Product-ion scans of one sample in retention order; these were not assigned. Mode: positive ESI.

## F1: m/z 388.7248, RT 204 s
89.059 41
103.075 100
189.042 36
254.145 49
275.855 43
277.096 46
300.150 45
314.850 48
325.090 35
380.719 46

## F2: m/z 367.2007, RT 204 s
95.046 10
159.111 11
233.111 12
251.124 14
274.154 10
279.170 10
303.204 11
306.973 10
365.192 26
367.206 100

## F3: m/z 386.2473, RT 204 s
103.075 100
133.085 46
155.104 33
207.076 36
256.130 37
260.131 40
278.244 33
289.100 35
384.142 35
384.280 45

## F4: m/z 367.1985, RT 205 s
84.038 53
87.042 36
231.137 42
251.121 100
292.927 49
293.133 77
320.072 56
321.854 47
335.180 35
365.191 84

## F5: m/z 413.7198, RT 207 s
89.060 25
133.087 17
189.125 21
217.120 19
232.130 19
333.065 18
335.150 19
350.860 19
411.722 19
413.725 100

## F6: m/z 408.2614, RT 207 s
103.075 100
152.980 39
175.094 43
233.066 41
337.960 42
339.099 42
342.195 45
367.231 39
405.883 40
406.210 51

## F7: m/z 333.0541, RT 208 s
123.125 39
141.084 48
161.015 33
221.012 38
226.892 39
291.052 51
299.113 39
324.219 33
324.892 35
331.209 100

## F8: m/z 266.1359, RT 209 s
140.037 100
172.066 3
208.126 3
221.132 15
225.989 5
237.167 3
249.098 11
250.157 12

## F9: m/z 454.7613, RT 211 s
103.074 96
133.083 51
147.098 76
177.113 30
188.109 28
283.164 22
443.787 40
446.264 100
446.767 46
453.241 43

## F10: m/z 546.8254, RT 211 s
133.086 100
134.095 22
149.021 20
177.107 24
265.169 17
364.931 16
472.718 16
488.285 21
511.209 17
531.205 17

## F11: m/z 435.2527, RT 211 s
89.059 51
103.075 49
131.075 22
133.088 54
147.100 37
177.112 100
221.133 21
283.179 46
327.198 21
432.762 26

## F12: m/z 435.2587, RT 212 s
87.044 33
89.058 100
103.072 92
133.084 85
147.097 36
196.912 42
204.000 36
256.839 47
290.891 36
329.124 33

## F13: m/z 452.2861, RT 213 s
89.083 55
133.018 38
133.080 52
147.100 70
177.112 83
217.125 44
221.137 47
408.176 45
446.263 100
450.255 40

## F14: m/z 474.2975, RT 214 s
89.059 22
103.073 75
133.085 100
135.085 18
147.096 28
191.127 20
254.139 28
342.194 20
439.433 19
468.270 62

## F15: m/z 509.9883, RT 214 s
89.058 52
179.102 58
233.079 49
248.111 59
367.113 47
476.267 68
476.765 62
477.750 55
487.248 65
507.492 100

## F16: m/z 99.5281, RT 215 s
79.017 67
99.530 100

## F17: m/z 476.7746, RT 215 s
89.061 100
103.072 93
117.090 46
133.084 44
147.097 72
161.062 55
167.069 50
211.847 44
474.815 42
475.244 66

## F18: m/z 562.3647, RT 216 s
90.062 62
111.035 48
169.095 50
234.019 52
356.847 52
438.244 50
497.577 49
545.350 100
560.286 47
560.543 49

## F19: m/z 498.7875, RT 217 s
103.074 100
133.085 35
147.102 73
177.110 72
191.128 55
261.147 24
451.495 26
487.813 32
490.287 55
490.785 28

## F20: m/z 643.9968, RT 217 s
224.029 63
342.193 76
408.232 62
431.164 73
468.782 65
473.212 86
513.913 64
528.016 77
582.524 98
641.268 100

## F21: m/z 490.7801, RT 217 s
89.060 87
103.076 80
133.083 63
133.099 46
166.086 41
173.101 53
177.107 100
186.114 43
221.133 56
283.175 53

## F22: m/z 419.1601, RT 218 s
133.082 49
167.070 75
173.059 77
315.085 100
319.098 49
330.107 93
383.143 92
384.162 69
401.154 87
402.160 51

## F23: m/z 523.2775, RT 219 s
103.074 100
254.121 37
320.917 43
325.913 42
434.440 36
438.899 37
441.146 39
507.498 60
520.266 50
521.310 35

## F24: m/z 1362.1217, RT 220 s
137.061 19
203.067 15
373.727 21
403.202 14
441.144 32
755.077 23
823.105 17
943.995 100
945.021 15
1308.233 14

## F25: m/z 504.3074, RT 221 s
131.075 20
191.068 28
215.125 58
216.139 22
330.729 21
415.130 22
429.222 20
494.138 20
498.487 19
504.313 100

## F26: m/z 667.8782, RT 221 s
144.075 54
177.109 100
181.049 48
331.169 47
379.942 54
411.159 51
494.025 53
526.943 54
638.046 59
665.424 59

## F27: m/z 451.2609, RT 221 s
89.059 96
124.082 39
133.084 100
177.111 99
224.131 38
316.891 36
321.122 36
393.229 46
439.251 35
449.250 39

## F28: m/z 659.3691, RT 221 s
133.084 79
177.116 58
189.088 40
265.088 41
284.835 42
349.199 41
379.085 41
461.036 43
656.385 100
657.394 71

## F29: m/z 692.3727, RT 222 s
191.114 22
200.084 22
231.132 19
423.491 20
505.297 23
681.398 56
688.816 21
689.882 29
689.915 41
690.411 100

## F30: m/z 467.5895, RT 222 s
89.057 77
131.086 34
133.086 100
144.077 41
177.108 94
232.129 53
325.156 35
360.369 35
459.923 37
465.241 48

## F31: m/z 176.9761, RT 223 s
97.968 21
158.964 21
159.967 16
176.978 100

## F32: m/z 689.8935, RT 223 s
133.088 21
177.111 39
219.120 20
270.160 16
323.224 16
400.268 17
667.766 20
682.396 28
687.932 22
689.897 100

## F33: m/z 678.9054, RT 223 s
89.057 100
129.104 56
133.084 62
177.108 85
201.045 68
290.044 51
348.136 50
422.301 51
548.793 58
607.979 56

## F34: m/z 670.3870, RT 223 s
133.088 100
283.195 41
375.236 40
379.278 40
509.988 44
526.941 38
575.287 38
587.349 56
667.899 50
670.394 49

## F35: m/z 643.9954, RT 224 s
175.081 100
237.085 96
277.027 74
295.013 80
332.882 71
389.848 78
433.349 87
493.545 99
578.250 88
618.007 87

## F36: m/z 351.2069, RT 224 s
145.102 35
205.156 27
210.916 22
232.853 35
237.086 24
255.095 26
327.989 30
334.944 32
349.158 22
349.195 100

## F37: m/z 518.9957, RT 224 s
277.095 27
422.424 23
482.033 23
490.025 28
496.930 25
498.489 29
498.598 22
507.496 100
507.992 24
516.508 34

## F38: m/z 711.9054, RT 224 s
117.090 43
133.087 37
177.112 37
221.137 36
468.800 30
659.438 27
707.798 35
709.445 64
709.958 53
711.915 100

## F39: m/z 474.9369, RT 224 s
89.058 40
133.083 100
177.112 89
188.106 22
201.115 23
221.141 51
283.178 27
298.170 26
390.843 22
396.487 23

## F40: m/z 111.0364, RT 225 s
88.021 100
96.081 28
109.121 65

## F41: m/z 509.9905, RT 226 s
89.057 100
133.090 41
145.101 23
217.109 25
366.973 22
498.496 72
503.957 27
507.284 28
507.490 64
507.998 24

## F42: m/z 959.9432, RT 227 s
165.092 55
223.069 54
467.226 53
667.383 56
763.214 62
785.729 59
807.805 83
867.666 62
957.965 63
958.006 100

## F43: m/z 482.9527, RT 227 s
89.061 69
115.074 53
133.087 100
167.063 49
177.110 44
205.049 31
232.134 39
370.879 31
462.819 34
464.873 35

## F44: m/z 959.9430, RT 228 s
225.075 100
337.024 84
352.918 92
424.358 85
519.352 77
622.527 90
720.267 61
751.435 83
891.511 68
957.976 88

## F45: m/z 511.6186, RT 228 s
89.059 58
117.092 18
133.086 100
177.113 60
188.102 21
221.141 21
283.178 20
349.174 13
507.501 23
508.002 18

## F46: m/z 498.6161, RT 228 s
89.057 62
95.010 29
117.091 38
133.083 100
177.115 63
189.168 34
327.197 32
329.901 33
362.332 30
491.749 30

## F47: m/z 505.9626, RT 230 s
89.058 60
109.099 32
118.085 29
133.087 100
177.109 39
196.090 26
215.126 48
358.176 31
370.887 30
488.322 28

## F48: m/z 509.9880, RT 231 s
350.029 36
407.867 41
412.653 43
426.833 43
451.493 37
468.506 32
498.484 75
507.334 41
507.490 100
507.998 52

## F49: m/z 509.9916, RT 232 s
189.082 75
215.060 64
215.143 98
288.874 62
412.210 68
475.261 70
485.994 79
495.262 86
498.491 100
508.003 76

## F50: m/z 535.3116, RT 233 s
133.085 73
177.112 100
303.118 45
402.886 41
421.855 46
431.956 65
475.265 44
495.135 56
533.309 63
535.320 100

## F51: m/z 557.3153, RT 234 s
85.026 37
133.084 100
133.110 47
177.113 81
181.046 47
254.138 36
309.189 56
351.183 43
428.293 43
555.636 49

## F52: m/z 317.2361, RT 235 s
147.083 2
167.095 2
198.185 100
198.244 2
199.188 19
221.929 2
225.893 2
276.951 2
297.219 2
301.902 2

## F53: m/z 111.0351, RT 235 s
88.023 22
92.940 49
98.017 69
99.012 87
100.007 26
111.035 100

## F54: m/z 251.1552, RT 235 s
85.097 37
133.050 37
175.031 29
187.013 46
191.077 36
214.918 32
222.153 34
223.922 43
234.955 100
247.044 40

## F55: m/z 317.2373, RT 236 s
175.144 10
198.185 100
199.191 8
212.915 7
222.255 8
224.882 8
236.968 7
275.899 10
290.994 10
294.962 8

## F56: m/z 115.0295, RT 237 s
110.905 100

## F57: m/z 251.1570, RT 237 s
188.091 9
195.056 6
198.930 17
206.100 10
215.148 6
216.935 5
228.962 7
234.947 19
235.019 6
251.160 100

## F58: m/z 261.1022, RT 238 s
126.050 79
145.101 80
179.033 74
213.039 78
240.934 100
243.091 68

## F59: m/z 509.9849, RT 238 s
89.085 34
211.945 40
231.105 40
319.316 40
349.881 48
480.489 48
496.243 35
498.492 100
507.284 44
507.499 93

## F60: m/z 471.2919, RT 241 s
89.058 54
133.084 100
250.187 53
267.079 69
288.981 67
324.214 56
353.241 51
371.213 53
415.066 50
469.229 57

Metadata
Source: Homo sapiens
MS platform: maXis
Preparation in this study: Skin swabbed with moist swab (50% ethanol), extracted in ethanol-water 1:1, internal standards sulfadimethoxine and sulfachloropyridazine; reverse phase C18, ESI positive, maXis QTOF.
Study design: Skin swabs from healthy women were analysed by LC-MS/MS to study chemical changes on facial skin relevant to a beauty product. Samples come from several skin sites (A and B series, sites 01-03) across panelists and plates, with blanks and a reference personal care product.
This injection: clinical group: healthy; method: C18 reverse phase, ESI positive, maXis; extract: ethanol-water 1:1; material: facial skin swab
Data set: Shiseido skin samples
Tags: skin, beauty products
